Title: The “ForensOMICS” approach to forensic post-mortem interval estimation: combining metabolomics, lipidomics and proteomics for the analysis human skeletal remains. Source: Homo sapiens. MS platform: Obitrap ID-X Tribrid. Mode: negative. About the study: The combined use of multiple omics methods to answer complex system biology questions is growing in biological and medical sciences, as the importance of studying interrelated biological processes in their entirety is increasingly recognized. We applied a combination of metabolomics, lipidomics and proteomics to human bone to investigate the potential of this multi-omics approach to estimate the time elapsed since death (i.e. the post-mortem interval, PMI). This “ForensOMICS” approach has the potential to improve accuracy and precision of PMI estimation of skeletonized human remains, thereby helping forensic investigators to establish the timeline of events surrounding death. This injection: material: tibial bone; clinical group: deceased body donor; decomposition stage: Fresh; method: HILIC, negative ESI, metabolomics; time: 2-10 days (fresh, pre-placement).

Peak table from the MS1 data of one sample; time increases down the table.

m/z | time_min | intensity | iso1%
907.620 | 8.33 | 7.2e4 | 61
1117.574 | 8.33 | 4.1e4 | 70
601.376 | 8.33 | 4.0e4 | -
592.528 | 8.33 | 3.9e4 | -
690.390 | 8.33 | 3.8e4 | -
969.633 | 8.33 | 3.6e4 | -
583.213 | 8.33 | 3.3e4 | -
1051.591 | 8.33 | 2.8e4 | -
795.632 | 8.34 | 1.4e5 | 58
1053.599 | 8.34 | 1.2e5 | 51
981.600 | 8.34 | 9.9e4 | -
1127.605 | 8.34 | 9.6e4 | 52
1189.574 | 8.34 | 5.0e4 | -
520.391 | 8.34 | 3.4e4 | -
791.628 | 8.35 | 1.1e5 | -
1195.590 | 8.35 | 5.1e4 | 66
452.311 | 8.35 | 4.3e4 | -
677.489 | 8.35 | 3.7e4 | -
740.601 | 8.35 | 3.0e4 | -
903.586 | 8.35 | 2.9e4 | -
686.426 | 8.36 | 9.8e4 | -
979.654 | 8.36 | 8.6e4 | 55
1049.588 | 8.36 | 5.0e4 | 74
527.287 | 8.36 | 4.7e4 | -
491.399 | 8.36 | 4.0e4 | -
807.427 | 8.36 | 2.9e4 | -
688.425 | 8.36 | 2.9e4 | -
959.597 | 8.37 | 9.2e4 | 55
982.604 | 8.37 | 6.6e4 | 89
531.370 | 8.37 | 5.7e4 | -
715.573 | 8.37 | 3.0e4 | -
688.389 | 8.38 | 1.3e5 | 60
1033.602 | 8.38 | 1.0e5 | 60
822.612 | 8.38 | 5.6e4 | -
1101.589 | 8.38 | 5.4e4 | 67
1023.573 | 8.38 | 3.4e4 | -
881.606 | 8.38 | 3.3e4 | -
1045.704 | 8.38 | 2.8e4 | -
819.612 | 8.39 | 1.4e5 | 59
769.615 | 8.39 | 8.3e4 | 67
887.598 | 8.39 | 7.9e4 | 52
1095.572 | 8.39 | 4.9e4 | -
844.631 | 8.39 | 3.7e4 | -
1163.559 | 8.39 | 2.9e4 | -
655.494 | 8.40 | 8.4e4 | 30
421.297 | 8.40 | 7.1e4 | -
1027.585 | 8.40 | 6.6e4 | 57
767.604 | 8.40 | 5.5e4 | 58
570.337 | 8.40 | 5.4e4 | 33
536.197 | 8.40 | 5.0e4 | -
881.668 | 8.40 | 4.5e4 | 59
790.403 | 8.40 | 4.3e4 | 65
495.360 | 8.40 | 3.7e4 | -
1169.575 | 8.40 | 3.1e4 | 69
937.626 | 8.40 | 3.0e4 | 85
737.591 | 8.41 | 1.1e5 | 53
660.398 | 8.41 | 9.3e4 | -
600.373 | 8.41 | 6.3e4 | -
955.586 | 8.41 | 5.2e4 | -
377.242 | 8.41 | 3.8e4 | -
931.613 | 8.41 | 3.6e4 | -
809.612 | 8.43 | 1.0e5 | 75
759.574 | 8.43 | 6.0e4 | -
588.510 | 8.44 | 7.0e4 | 46
744.552 | 8.44 | 5.1e4 | 44
494.150 | 8.44 | 3.2e4 | -
831.595 | 8.45 | 7.1e4 | -
463.326 | 8.45 | 4.3e4 | -
658.485 | 8.45 | 3.5e4 | -
568.528 | 8.46 | 1.0e5 | 44
629.471 | 8.46 | 3.1e4 | -
377.248 | 8.47 | 3.1e4 | -
857.609 | 8.48 | 1.2e5 | 50
606.322 | 8.48 | 5.1e4 | -
545.313 | 8.48 | 4.9e4 | -
757.557 | 8.48 | 4.3e4 | 55
845.414 | 8.48 | 4.1e4 | 51
925.596 | 8.48 | 4.0e4 | 57
477.341 | 8.48 | 3.3e4 | -
825.593 | 8.48 | 2.9e4 | -
704.808 | 8.48 | 2.8e4 | -
445.258 | 8.49 | 1.0e5 | -
627.473 | 8.49 | 8.2e4 | 35
772.374 | 8.49 | 5.4e4 | -
370.242 | 8.49 | 4.1e4 | -
755.350 | 8.49 | 3.9e4 | -
913.689 | 8.50 | 3.3e4 | -
733.551 | 8.51 | 1.1e5 | 52
1034.730 | 8.51 | 9.6e4 | 73
588.895 | 8.51 | 9.5e4 | -
484.328 | 8.51 | 5.4e4 | -
746.590 | 8.51 | 3.1e4 | -
813.607 | 8.51 | 2.9e4 | -
519.388 | 8.52 | 7.3e4 | -
653.581 | 8.52 | 3.8e4 | -
1002.703 | 8.52 | 3.5e4 | 72
780.822 | 8.52 | 3.5e4 | -
464.876 | 8.52 | 3.3e4 | -
834.654 | 8.52 | 3.3e4 | -
823.616 | 8.52 | 3.1e4 | -
702.807 | 8.52 | 2.9e4 | -
832.658 | 8.52 | 1.0e5 | -
839.621 | 8.52 | 7.6e4 | 62
680.508 | 8.52 | 6.9e4 | -
584.515 | 8.52 | 5.8e4 | 50
491.400 | 8.52 | 3.9e4 | -
520.908 | 8.54 | 1.5e5 | -
685.422 | 8.54 | 1.1e5 | -
741.564 | 8.54 | 6.3e4 | 52
656.882 | 8.54 | 5.3e4 | -
786.839 | 8.54 | 3.6e4 | -
661.399 | 8.54 | 2.8e4 | -
644.848 | 8.55 | 7.9e4 | -
1008.718 | 8.55 | 4.5e4 | 50
379.920 | 8.55 | 3.4e4 | -
776.811 | 8.55 | 3.0e4 | -
582.878 | 8.55 | 1.5e5 | 15
663.517 | 8.55 | 5.7e4 | 56
858.716 | 8.55 | 3.8e4 | -
790.593 | 8.55 | 3.6e4 | -
1176.079 | 8.55 | 3.6e4 | 94
777.493 | 8.55 | 3.0e4 | -
704.545 | 8.56 | 8.3e4 | -
564.532 | 8.56 | 7.9e4 | -
644.460 | 8.56 | 5.8e4 | -
1166.051 | 8.56 | 5.3e4 | 95
940.709 | 8.56 | 5.3e4 | -
767.578 | 8.56 | 4.9e4 | 44
676.516 | 8.56 | 4.9e4 | 48
565.535 | 8.56 | 4.8e4 | -
706.528 | 8.56 | 3.8e4 | -
623.516 | 8.56 | 3.8e4 | -
654.565 | 8.56 | 3.6e4 | -
724.870 | 8.56 | 3.6e4 | -
833.451 | 8.56 | 3.2e4 | -
941.614 | 8.56 | 3.1e4 | -
873.623 | 8.57 | 6.2e4 | 60
646.458 | 8.57 | 6.1e4 | 40
606.296 | 8.57 | 4.5e4 | -
646.853 | 8.57 | 4.2e4 | -
760.575 | 8.57 | 4.0e4 | -
722.522 | 8.57 | 4.0e4 | -
614.827 | 8.57 | 3.8e4 | -
668.498 | 8.57 | 3.2e4 | -
842.625 | 8.57 | 3.2e4 | -
746.513 | 8.57 | 2.8e4 | -
852.653 | 8.58 | 1.2e5 | 63
776.606 | 8.58 | 3.4e4 | -
897.700 | 8.58 | 3.3e4 | -
939.705 | 8.59 | 7.5e4 | -
705.548 | 8.59 | 3.4e4 | -
812.571 | 8.59 | 3.1e4 | -
925.658 | 8.60 | 8.1e4 | 64
943.671 | 8.60 | 8.0e4 | 53
612.387 | 8.60 | 3.1e4 | -
1011.655 | 8.61 | 3.3e4 | -
826.638 | 8.62 | 1.2e5 | 54
1047.617 | 8.62 | 5.4e4 | 55
833.625 | 8.62 | 3.8e4 | 59
1041.599 | 8.62 | 3.7e4 | -
1059.727 | 8.62 | 2.9e4 | -
865.638 | 8.63 | 1.4e5 | 48
979.629 | 8.63 | 1.1e5 | 55
849.666 | 8.63 | 7.7e4 | -
811.567 | 8.63 | 5.8e4 | -
973.613 | 8.63 | 3.9e4 | 64
1168.745 | 8.64 | 4.3e4 | 74
816.608 | 8.64 | 4.2e4 | -
1018.720 | 8.64 | 3.3e4 | -
855.608 | 8.65 | 4.0e4 | 64
750.531 | 8.66 | 1.0e5 | 59
776.547 | 8.66 | 4.7e4 | 72
850.670 | 8.66 | 4.1e4 | -
952.743 | 8.66 | 3.2e4 | -
953.614 | 8.67 | 7.0e4 | -
891.652 | 8.67 | 3.2e4 | -
941.706 | 8.67 | 2.9e4 | -
869.672 | 8.68 | 6.8e4 | -
668.464 | 8.68 | 4.5e4 | 61
757.616 | 8.68 | 3.5e4 | 76
947.598 | 8.68 | 3.3e4 | -
1142.728 | 8.68 | 3.0e4 | 83
981.715 | 8.69 | 3.3e4 | -
1021.601 | 8.69 | 3.2e4 | -
705.576 | 8.70 | 8.2e4 | 36
870.675 | 8.71 | 5.2e4 | -
802.563 | 8.71 | 4.2e4 | -
446.261 | 8.71 | 3.1e4 | -
992.743 | 8.72 | 1.1e5 | 75
967.732 | 8.74 | 5.7e4 | -
798.591 | 8.74 | 5.1e4 | -
964.710 | 8.74 | 3.3e4 | -
792.608 | 8.75 | 1.0e5 | 52
847.652 | 8.76 | 2.9e4 | -
439.281 | 8.78 | 8.7e4 | -
712.835 | 8.78 | 4.7e4 | -
990.725 | 8.78 | 4.2e4 | -
650.865 | 8.79 | 1.1e5 | -
368.888 | 8.79 | 8.7e4 | -
796.594 | 8.79 | 8.5e4 | -
374.905 | 8.79 | 8.4e4 | -
436.875 | 8.79 | 8.4e4 | -
510.879 | 8.79 | 8.0e4 | -
578.866 | 8.79 | 6.3e4 | -
673.391 | 8.79 | 5.9e4 | -
963.706 | 8.79 | 5.2e4 | -
396.889 | 8.79 | 5.1e4 | -
1043.733 | 8.79 | 5.0e4 | 52
752.409 | 8.79 | 4.9e4 | -
722.406 | 8.79 | 4.4e4 | -
886.460 | 8.79 | 3.9e4 | -
781.567 | 8.79 | 3.4e4 | -
370.885 | 8.79 | 3.2e4 | -
632.346 | 8.79 | 2.8e4 | -
698.583 | 8.80 | 1.4e5 | 61
614.526 | 8.80 | 1.0e5 | 41
442.892 | 8.80 | 9.1e4 | -
725.603 | 8.80 | 6.3e4 | 51
844.413 | 8.80 | 4.7e4 | -
776.599 | 8.80 | 4.1e4 | -
961.689 | 8.80 | 3.6e4 | -
512.877 | 8.80 | 3.2e4 | -
946.701 | 8.80 | 3.1e4 | -
969.697 | 8.80 | 2.9e4 | -
572.849 | 8.81 | 7.4e4 | -
764.453 | 8.81 | 4.4e4 | -
532.864 | 8.81 | 3.2e4 | -
864.647 | 8.82 | 4.6e4 | -
411.268 | 8.82 | 4.3e4 | -
862.650 | 8.82 | 3.8e4 | -
988.709 | 8.82 | 3.6e4 | -
791.638 | 8.82 | 3.2e4 | -
789.473 | 8.82 | 3.1e4 | -
500.849 | 8.82 | 2.9e4 | -
726.532 | 8.83 | 1.4e5 | 60
504.862 | 8.83 | 8.9e4 | -
680.543 | 8.83 | 6.7e4 | 36
728.557 | 8.83 | 6.6e4 | 64
751.407 | 8.83 | 6.5e4 | -
700.584 | 8.83 | 5.5e4 | -
640.837 | 8.83 | 5.1e4 | -
920.597 | 8.83 | 5.1e4 | 64
887.461 | 8.83 | 4.8e4 | -
763.457 | 8.83 | 4.6e4 | -
708.824 | 8.83 | 4.2e4 | -
376.902 | 8.83 | 3.6e4 | -
721.597 | 8.83 | 2.9e4 | -
872.679 | 8.84 | 1.4e5 | 47
672.567 | 8.84 | 1.1e5 | 48
818.655 | 8.84 | 3.2e4 | -
634.820 | 8.84 | 3.2e4 | -
498.845 | 8.84 | 2.9e4 | -
576.861 | 8.84 | 9.5e4 | -
971.714 | 8.84 | 8.2e4 | -
718.853 | 8.84 | 6.0e4 | -
1013.724 | 8.84 | 5.9e4 | -
863.655 | 8.84 | 3.7e4 | -
566.833 | 8.84 | 3.4e4 | -
430.926 | 8.84 | 3.3e4 | -
1006.693 | 8.86 | 1.1e5 | 61
508.874 | 8.86 | 9.5e4 | -
1152.694 | 8.86 | 7.6e4 | 54
877.550 | 8.86 | 7.6e4 | -
970.710 | 8.86 | 5.2e4 | -
840.653 | 8.86 | 4.8e4 | 53
868.634 | 8.86 | 4.2e4 | -
1074.679 | 8.86 | 4.0e4 | -
750.581 | 8.86 | 3.5e4 | -
733.549 | 8.86 | 3.4e4 | -
438.872 | 8.86 | 3.3e4 | -
712.606 | 8.86 | 3.2e4 | -
534.282 | 8.86 | 3.0e4 | -
612.298 | 8.86 | 2.8e4 | -
637.321 | 8.86 | 2.8e4 | -
795.591 | 8.87 | 1.5e5 | -
626.545 | 8.87 | 1.2e5 | 37
723.532 | 8.87 | 1.1e5 | 72
840.470 | 8.87 | 4.5e4 | 72
395.264 | 8.87 | 3.9e4 | -
730.327 | 8.87 | 3.6e4 | -
368.245 | 8.88 | 1.1e5 | -
846.666 | 8.88 | 1.1e5 | 65
762.454 | 8.88 | 7.7e4 | -
919.596 | 8.88 | 7.2e4 | -
878.552 | 8.88 | 6.9e4 | 47
874.610 | 8.88 | 6.5e4 | -
656.580 | 8.88 | 4.8e4 | -
797.398 | 8.88 | 4.7e4 | -
506.859 | 8.88 | 3.4e4 | -
799.426 | 8.88 | 3.3e4 | -
574.847 | 8.88 | 3.1e4 | -
797.591 | 8.89 | 8.5e4 | -
980.676 | 8.89 | 7.5e4 | 69
867.633 | 8.89 | 4.9e4 | -
780.563 | 8.89 | 4.5e4 | -
362.939 | 8.89 | 4.4e4 | -
570.841 | 8.89 | 3.0e4 | -
1058.692 | 8.89 | 1.4e5 | 56
987.706 | 8.89 | 5.4e4 | -
1126.678 | 8.89 | 5.3e4 | 69
440.887 | 8.90 | 1.1e5 | -
945.698 | 8.90 | 6.4e4 | -
814.638 | 8.90 | 5.7e4 | 67
869.630 | 8.90 | 4.9e4 | 51
830.535 | 8.90 | 4.3e4 | -
944.696 | 8.90 | 4.1e4 | -
995.713 | 8.90 | 3.6e4 | -
674.393 | 8.90 | 3.3e4 | -
755.543 | 8.91 | 7.3e4 | 53
641.545 | 8.91 | 7.2e4 | 26
664.586 | 8.91 | 4.7e4 | 62
739.535 | 8.91 | 4.2e4 | -
819.656 | 8.91 | 3.9e4 | -
640.541 | 8.91 | 3.9e4 | -
825.584 | 8.91 | 3.4e4 | -
683.504 | 8.91 | 3.1e4 | -
1048.663 | 8.91 | 2.9e4 | -
491.399 | 8.92 | 3.5e4 | -
1197.607 | 8.93 | 5.2e4 | -
932.617 | 8.94 | 3.7e4 | -
1181.560 | 8.94 | 3.1e4 | -
1129.620 | 8.95 | 1.5e5 | 61
1123.603 | 8.95 | 1.4e5 | 61
972.656 | 8.95 | 9.8e4 | 57
1051.602 | 8.95 | 8.8e4 | 64
1191.589 | 8.95 | 7.8e4 | 61
1119.590 | 8.95 | 6.3e4 | 41
439.352 | 8.95 | 5.2e4 | -
977.599 | 8.95 | 4.7e4 | 57
1113.574 | 8.95 | 3.6e4 | 69
1010.632 | 8.95 | 3.6e4 | -
694.597 | 8.95 | 3.1e4 | -
700.444 | 8.95 | 3.0e4 | -
874.661 | 8.96 | 1.3e5 | 66
942.644 | 8.96 | 8.5e4 | 33
972.718 | 8.96 | 5.9e4 | -
858.595 | 8.96 | 4.9e4 | -
1039.638 | 8.96 | 4.3e4 | 70
1198.609 | 8.96 | 4.1e4 | -
638.570 | 8.96 | 4.1e4 | 54
1009.615 | 8.96 | 4.0e4 | -
851.605 | 8.96 | 2.8e4 | -
971.649 | 8.97 | 8.6e4 | -
941.632 | 8.97 | 7.6e4 | -
858.753 | 8.97 | 6.1e4 | -
1005.602 | 8.97 | 5.6e4 | 64
864.817 | 8.97 | 5.4e4 | -
931.614 | 8.97 | 4.9e4 | -
666.557 | 8.97 | 4.7e4 | 51
905.600 | 8.97 | 4.3e4 | -
1046.589 | 8.97 | 4.2e4 | -
999.599 | 8.97 | 4.0e4 | 90
469.127 | 8.97 | 3.6e4 | -
896.685 | 8.97 | 3.4e4 | -
1073.590 | 8.97 | 3.1e4 | -
1078.618 | 8.97 | 3.1e4 | -
844.631 | 8.97 | 3.0e4 | -
612.554 | 8.98 | 7.1e4 | -
1045.584 | 8.98 | 3.6e4 | -
963.748 | 8.98 | 3.1e4 | -
706.597 | 8.98 | 3.0e4 | -
761.570 | 8.99 | 1.3e5 | 54
1187.576 | 8.99 | 3.6e4 | -
865.833 | 8.99 | 3.3e4 | -
1189.945 | 9.00 | 3.7e4 | -
765.622 | 9.01 | 7.5e4 | 64
775.485 | 9.01 | 6.9e4 | -
1166.773 | 9.01 | 6.1e4 | 67
979.590 | 9.01 | 4.4e4 | -
1163.929 | 9.01 | 2.9e4 | -
769.446 | 9.01 | 2.9e4 | -
726.477 | 9.02 | 4.3e4 | -
973.585 | 9.02 | 3.9e4 | -
955.716 | 9.02 | 3.2e4 | -
957.601 | 9.03 | 1.1e5 | 53
870.664 | 9.03 | 8.2e4 | 51
1025.589 | 9.03 | 5.8e4 | 67
377.242 | 9.03 | 3.7e4 | -
733.550 | 9.03 | 2.9e4 | -
841.637 | 9.04 | 1.2e5 | 45
791.638 | 9.04 | 1.1e5 | 58
1097.587 | 9.04 | 9.9e4 | 55
883.620 | 9.04 | 7.7e4 | 65
945.636 | 9.04 | 6.9e4 | 72
1165.575 | 9.04 | 5.6e4 | 57
1171.592 | 9.04 | 4.6e4 | 53
980.588 | 9.04 | 3.1e4 | 95
1103.605 | 9.05 | 1.1e5 | 60
1044.698 | 9.05 | 3.7e4 | -
845.650 | 9.06 | 5.1e4 | -
1093.575 | 9.06 | 3.1e4 | -
726.622 | 9.06 | 8.7e4 | -
925.728 | 9.07 | 5.8e4 | -
1018.737 | 9.07 | 3.4e4 | -
713.413 | 9.09 | 7.5e4 | -
743.608 | 9.09 | 5.2e4 | -
700.607 | 9.09 | 5.1e4 | 48
629.489 | 9.11 | 7.7e4 | 50
683.525 | 9.12 | 1.2e5 | 42
1019.734 | 9.12 | 8.1e4 | 63
